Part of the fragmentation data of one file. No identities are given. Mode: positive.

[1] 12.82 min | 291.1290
ms2 = [(175.045, 100)]

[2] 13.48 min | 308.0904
ms2 = [(161.999, 26), (178.933, 100), (233.068, 16), (290.111, 6)]

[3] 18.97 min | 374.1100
ms2 = [(135.984, 4), (164.994, 11), (181.975, 100)]

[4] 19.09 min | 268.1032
ms2 = [(135.955, 100)]

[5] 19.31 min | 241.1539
ms2 = [(83.904, 25), (98.004, 4), (126.009, 3), (128.069, 36), (144.076, 18), (168.129, 3), (196.023, 100), (213.154, 6), (223.094, 5)]

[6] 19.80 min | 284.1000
ms2 = [(151.932, 100), (266.992, 5)]

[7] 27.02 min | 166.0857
ms2 = [(119.978, 100), (148.964, 5)]

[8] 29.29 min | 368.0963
ms2 = [(205.996, 100)]

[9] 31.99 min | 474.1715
ms2 = [(327.145, 100), (345.125, 19), (456.202, 16)]

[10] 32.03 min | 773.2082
ms2 = [(593.078, 5), (635.140, 46), (653.196, 13), (677.174, 5), (689.117, 16), (701.161, 8), (707.149, 14), (719.227, 9), (737.150, 47), (755.134, 100)]

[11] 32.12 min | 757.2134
ms2 = [(620.162, 47), (638.218, 11), (644.176, 4), (662.315, 4), (674.227, 19), (686.144, 4), (692.321, 10), (704.239, 8), (722.212, 44), (740.196, 100)]

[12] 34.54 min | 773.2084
ms2 = [(303.046, 39), (449.058, 9), (465.032, 100), (473.095, 8), (575.209, 4), (593.256, 6), (610.987, 48), (626.942, 60), (635.203, 4), (755.289, 12)]

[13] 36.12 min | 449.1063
ms2 = [(311.162, 3), (329.168, 21), (353.182, 14), (383.147, 31), (395.225, 10), (413.219, 23), (431.133, 100)]

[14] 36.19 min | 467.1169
ms2 = [(413.120, 4), (431.171, 15), (449.198, 100)]

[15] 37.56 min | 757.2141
ms2 = [(449.068, 5), (450.135, 9), (611.316, 37), (612.108, 100)]

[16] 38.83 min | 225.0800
ms2 = [(207.006, 100)]

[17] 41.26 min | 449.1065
ms2 = [(329.116, 15), (353.190, 8), (383.101, 23), (395.164, 7), (413.213, 24), (431.151, 100)]

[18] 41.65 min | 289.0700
ms2 = [(144.966, 5), (152.924, 46), (162.932, 100), (178.953, 35), (186.982, 4), (204.972, 3), (247.048, 4), (253.094, 4), (271.021, 20)]

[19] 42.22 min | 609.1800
ms2 = [(471.159, 27), (489.236, 11), (513.296, 6), (525.211, 8), (537.164, 4), (543.177, 13), (555.179, 7), (573.158, 25), (591.223, 100)]

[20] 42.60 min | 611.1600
ms2 = [(303.073, 100), (465.040, 25)]

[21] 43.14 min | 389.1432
ms2 = [(167.014, 10), (209.002, 12), (227.081, 100), (251.040, 12), (293.050, 15), (317.222, 4), (335.124, 12), (353.023, 4), (371.093, 6)]

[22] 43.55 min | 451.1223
ms2 = [(289.131, 100), (433.047, 13)]

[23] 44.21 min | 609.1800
ms2 = [(301.074, 24), (343.228, 10), (427.168, 5), (445.230, 23), (463.139, 100), (489.106, 4)]

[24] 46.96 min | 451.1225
ms2 = [(271.279, 7), (288.337, 19), (289.181, 100), (331.192, 3), (355.156, 3), (397.049, 5), (415.178, 19), (433.072, 45)]

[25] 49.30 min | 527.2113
ms2 = [(225.172, 6), (243.176, 37), (261.166, 37), (347.115, 28), (365.158, 35), (383.133, 21), (407.154, 8), (425.150, 100), (491.148, 18), (509.098, 37)]

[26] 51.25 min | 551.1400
ms2 = [(179.012, 4), (303.092, 100), (327.154, 7), (345.143, 18), (347.232, 8), (369.169, 7), (383.145, 4), (411.175, 12), (515.124, 14), (533.136, 39)]

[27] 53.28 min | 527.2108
ms2 = [(225.207, 4), (243.087, 34), (261.110, 40), (347.130, 19), (365.193, 40), (383.225, 27), (406.997, 6), (425.207, 100), (491.184, 21), (509.163, 34)]

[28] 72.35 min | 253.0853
ms2 = [(126.930, 5), (128.949, 14), (150.931, 100), (166.132, 4), (197.059, 6), (217.152, 8), (225.060, 6), (235.098, 20), (238.098, 13), (239.011, 4)]

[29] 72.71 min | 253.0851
ms2 = [(123.053, 1), (128.858, 6), (150.993, 45), (151.966, 4), (185.044, 3), (211.260, 1), (225.111, 8), (238.169, 10), (238.917, 2), (253.084, 100)]

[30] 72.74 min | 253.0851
ms2 = [(102.981, 4), (128.890, 10), (150.931, 100), (152.054, 4), (179.029, 10), (225.130, 10), (238.128, 13)]

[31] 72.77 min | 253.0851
ms2 = [(103.075, 3), (128.907, 11), (150.936, 100), (152.012, 8), (167.000, 7), (197.079, 6), (225.066, 6), (238.079, 15)]

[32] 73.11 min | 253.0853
ms2 = [(128.905, 5), (150.983, 54), (151.968, 5), (167.002, 2), (197.087, 3), (225.096, 5), (238.048, 7), (253.083, 100)]

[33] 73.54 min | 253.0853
ms2 = [(122.958, 4), (128.966, 12), (150.927, 100), (152.007, 6), (166.859, 5), (169.095, 3), (197.154, 5), (225.162, 14), (235.151, 6), (238.143, 12)]

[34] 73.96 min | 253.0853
ms2 = [(127.000, 5), (128.958, 11), (151.007, 100), (152.073, 9), (196.967, 3), (206.918, 4), (217.113, 5), (225.177, 9), (235.211, 14), (237.917, 14)]

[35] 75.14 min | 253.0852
ms2 = [(126.855, 4), (129.074, 8), (151.031, 49), (151.976, 5), (188.993, 2), (197.036, 2), (225.128, 7), (235.139, 24), (238.040, 9), (253.082, 100)]

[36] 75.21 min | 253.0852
ms2 = [(126.907, 11), (128.923, 6), (150.875, 100), (151.974, 8), (185.076, 5), (197.066, 6), (217.158, 7), (225.163, 15), (235.170, 31), (238.171, 18)]

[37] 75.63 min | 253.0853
ms2 = [(126.929, 11), (128.953, 11), (151.025, 100), (152.037, 7), (197.036, 7), (211.112, 8), (217.157, 6), (225.221, 18), (235.025, 37), (238.039, 14)]

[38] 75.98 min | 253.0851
ms2 = [(126.974, 10), (128.976, 14), (151.024, 100), (151.991, 11), (167.087, 12), (207.050, 8), (217.243, 10), (225.174, 14), (235.136, 39), (238.088, 16)]

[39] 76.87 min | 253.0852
ms2 = [(126.908, 4), (128.969, 6), (150.903, 53), (207.082, 4), (210.884, 4), (217.151, 4), (225.092, 9), (235.078, 26), (238.071, 7), (253.088, 100)]

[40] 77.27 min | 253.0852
ms2 = [(126.853, 8), (150.942, 100), (152.032, 9), (178.955, 8), (197.171, 10), (207.050, 9), (217.083, 10), (225.064, 20), (235.142, 46), (238.147, 11)]

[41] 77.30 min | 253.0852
ms2 = [(126.986, 11), (129.012, 14), (150.971, 100), (151.874, 8), (207.075, 6), (211.128, 13), (217.203, 12), (224.984, 15), (235.122, 40), (238.085, 16)]

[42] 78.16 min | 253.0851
ms2 = [(126.930, 10), (150.922, 51), (151.975, 6), (206.895, 5), (211.119, 5), (217.231, 8), (225.161, 11), (235.102, 33), (238.174, 11), (253.088, 100)]

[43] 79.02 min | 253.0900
ms2 = [(126.975, 13), (128.959, 8), (150.988, 54), (197.112, 8), (207.057, 6), (217.186, 13), (225.046, 16), (235.144, 42), (238.081, 12), (253.089, 100)]

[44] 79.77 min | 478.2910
ms2 = [(337.295, 100), (460.337, 4)]

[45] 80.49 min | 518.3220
ms2 = [(183.972, 100), (500.320, 53)]

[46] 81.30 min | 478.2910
ms2 = [(263.198, 5), (337.380, 77), (417.042, 4), (460.222, 100)]

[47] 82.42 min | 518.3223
ms2 = [(184.039, 35), (500.354, 100)]

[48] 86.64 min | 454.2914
ms2 = [(313.340, 71), (393.183, 4), (436.157, 100)]

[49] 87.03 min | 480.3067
ms2 = [(339.270, 100), (462.229, 4)]

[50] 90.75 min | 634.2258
ms2 = [(203.075, 8), (218.036, 10), (231.091, 16), (233.081, 60), (269.077, 3), (287.138, 12), (299.092, 16), (317.081, 100), (602.573, 25), (603.261, 69)]

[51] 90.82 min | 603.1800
ms2 = [(203.090, 21), (218.037, 16), (231.096, 47), (233.079, 100), (269.076, 11), (287.125, 11), (299.109, 20), (317.099, 57)]

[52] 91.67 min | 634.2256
ms2 = [(203.092, 8), (218.096, 13), (231.040, 22), (233.092, 65), (234.082, 5), (287.079, 15), (299.009, 16), (317.009, 100), (602.246, 10), (602.991, 22)]

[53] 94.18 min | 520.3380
ms2 = [(184.012, 31), (502.428, 100)]

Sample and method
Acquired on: LTQ-FT
